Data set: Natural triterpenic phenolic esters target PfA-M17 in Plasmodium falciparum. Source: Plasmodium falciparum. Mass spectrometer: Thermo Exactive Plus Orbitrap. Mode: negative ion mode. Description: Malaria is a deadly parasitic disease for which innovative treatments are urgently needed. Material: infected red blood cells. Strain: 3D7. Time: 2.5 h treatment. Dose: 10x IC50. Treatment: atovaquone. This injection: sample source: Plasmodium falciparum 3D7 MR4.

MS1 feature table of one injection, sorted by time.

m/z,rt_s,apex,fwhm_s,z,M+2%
185.081,784,3.9e5,9,-,-
218.139,784,3.7e6,2,-,-
117.055,784,1.7e6,20,1,-
290.213,784,1.2e6,16,1,-
227.147,784,5.0e5,6,-,-
141.016,787,3.3e6,3,-,-
633.124,787,1.1e6,10,1,8
306.065,788,1.1e6,6,-,-
917.217,788,4.4e5,5,2,-
232.154,790,1.7e6,9,-,-
275.020,790,1.1e6,5,1,-
215.016,791,5.8e5,6,-,-
219.086,792,5.8e5,4,-,-
554.121,792,3.9e5,6,1,-
232.154,793,3.8e6,3,-,-
145.086,793,2.9e6,8,1,-
338.065,794,2.0e6,6,1,5
160.024,794,2.0e6,2,-,-
129.019,794,1.5e6,6,1,-
219.086,795,7.0e5,3,-,-
159.065,795,3.0e6,17,1,-
332.206,795,4.8e5,45,1,-
302.098,795,4.0e5,6,-,-
354.060,796,4.1e6,5,1,4
376.041,796,4.3e5,6,-,-
154.087,796,1.0e6,43,1,-
304.175,797,2.2e6,45,-,-
259.129,797,2.0e6,6,1,-
173.045,797,3.8e5,8,-,-
218.139,798,3.8e6,20,-,-
227.176,799,1.4e6,12,1,-
320.235,799,7.4e5,9,1,34
112.985,799,5.8e5,10,-,-
206.118,799,5.3e5,6,1,-
156.102,799,2.3e6,29,-,-
284.258,799,2.1e6,10,1,-
372.310,799,1.2e6,9,1,-
219.086,799,8.3e5,4,-,-
161.028,799,5.5e5,9,-,-
131.034,799,5.4e5,16,-,-
219.123,801,4.0e5,44,-,-
141.016,802,4.1e6,10,-,-
172.097,802,3.1e6,32,-,-
197.078,802,1.4e6,27,1,-
268.191,802,7.6e5,24,-,-
135.011,802,7.2e5,5,-,-
272.222,802,5.5e5,20,-,-
184.097,802,3.7e5,47,-,-
242.211,802,3.1e6,17,1,-
174.040,802,8.5e5,6,-,-
178.123,802,5.7e5,7,1,-
129.019,803,3.1e6,8,1,-
161.081,803,2.9e6,3,-,-
275.087,804,3.0e6,6,1,-
143.071,804,2.8e6,4,-,-
228.159,804,7.7e5,33,-,-
284.222,804,3.9e5,29,1,-
274.165,805,3.5e6,24,-,-
256.191,805,1.5e6,18,-,-
219.086,805,8.4e5,22,-,-
243.061,805,4.6e5,5,-,-
230.139,806,4.6e5,27,-,-
188.056,806,2.1e6,5,1,57
231.061,806,2.0e6,6,1,-
245.077,806,1.5e6,5,1,-
149.008,806,4.9e5,5,-,-
331.222,806,4.2e5,14,-,-
187.097,807,1.4e6,7,1,-
273.094,807,4.4e5,10,-,-
275.168,808,5.4e5,32,-,-
383.191,808,4.1e5,6,-,-
141.016,809,3.8e6,6,-,-
163.024,809,5.8e5,6,-,-
145.013,810,2.6e6,2,-,-
131.071,810,1.3e6,16,-,-
286.165,810,9.0e5,22,1,-
210.149,810,7.5e5,30,1,-
143.034,810,5.9e5,6,-,-
299.232,811,9.3e5,24,-,-
191.088,811,8.4e5,3,-,-
187.060,811,3.8e5,12,-,-
157.086,811,7.1e5,32,-,-
128.017,811,6.3e5,5,-,-
243.122,811,6.0e5,11,1,-
185.081,811,5.5e5,13,-,-
227.212,811,5.0e5,10,1,-
289.164,813,2.1e6,25,-,-
161.045,813,8.9e5,8,-,-
376.134,813,7.2e5,6,1,-
166.995,813,4.4e5,5,-,-
287.233,813,4.0e5,9,1,-
158.081,813,7.6e5,14,-,-
285.217,814,2.5e6,10,1,-
292.175,814,7.8e5,26,-,-
604.067,815,8.3e5,6,1,-
321.193,815,6.8e5,10,1,35
373.269,815,6.1e5,10,1,-
218.066,815,3.9e5,5,-,-
302.196,815,7.3e5,31,-,-
587.027,815,5.2e5,5,1,-
